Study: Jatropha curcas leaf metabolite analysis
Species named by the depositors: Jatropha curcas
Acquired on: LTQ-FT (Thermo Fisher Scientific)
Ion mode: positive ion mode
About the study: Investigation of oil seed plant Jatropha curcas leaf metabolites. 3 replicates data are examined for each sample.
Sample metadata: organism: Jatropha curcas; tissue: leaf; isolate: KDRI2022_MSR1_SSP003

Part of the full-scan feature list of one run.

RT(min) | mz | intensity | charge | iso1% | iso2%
46.10 | 393.225 | 1.4e4 | 1 | 26 | -
46.10 | 393.215 | 3.4e3 | - | - | -
46.10 | 393.221 | 3.1e3 | - | - | -
46.16 | 1007.556 | 1.0e4 | 1 | 49 | -
46.16 | 1002.600 | 9.9e3 | 1 | 69 | -
46.16 | 271.188 | 7.8e3 | - | - | -
46.16 | 540.306 | 6.7e3 | - | - | -
46.26 | 379.039 | 8.3e3 | - | - | -
46.26 | 518.306 | 6.4e3 | 1 | 23 | -
46.26 | 304.641 | 4.2e3 | - | - | -
46.26 | 518.318 | 3.3e3 | - | - | -
46.35 | 236.184 | 8.4e3 | - | - | -
46.35 | 775.425 | 5.9e3 | - | - | -
46.39 | 770.470 | 4.9e3 | - | - | -
46.39 | 405.208 | 3.0e3 | - | - | -
46.42 | 347.218 | 1.0e4 | 1 | 13 | -
46.42 | 271.188 | 6.1e3 | - | - | -
46.42 | 293.211 | 4.3e3 | - | - | -
46.45 | 759.431 | 5.5e3 | - | - | -
46.45 | 311.001 | 4.2e3 | - | - | -
46.45 | 304.634 | 3.2e3 | - | - | -
46.45 | 1126.604 | 3.1e3 | 1 | 44 | -
46.48 | 380.032 | 1.7e4 | 1 | 21 | -
46.48 | 377.042 | 1.1e4 | 1 | 9 | -
46.48 | 307.227 | 5.5e3 | - | - | -
46.48 | 275.201 | 5.3e3 | - | - | -
46.48 | 309.004 | 4.8e3 | - | - | -
46.51 | 693.432 | 1.3e4 | 1 | 44 | -
46.51 | 347.211 | 8.8e3 | 1 | 26 | -
46.51 | 715.414 | 5.7e3 | - | - | -
46.55 | 369.202 | 6.2e3 | - | - | -
46.55 | 236.185 | 6.1e3 | - | - | -
46.55 | 561.801 | 3.0e3 | - | - | -
46.58 | 534.364 | 1.1e4 | 1 | 29 | -
46.58 | 539.319 | 9.9e3 | - | - | -
46.61 | 304.634 | 3.1e3 | - | - | -
46.64 | 1139.654 | 9.7e3 | - | - | -
46.64 | 304.641 | 4.1e3 | - | - | -
46.64 | 309.004 | 4.1e3 | - | - | -
46.77 | 593.276 | 3.0e3 | - | - | -
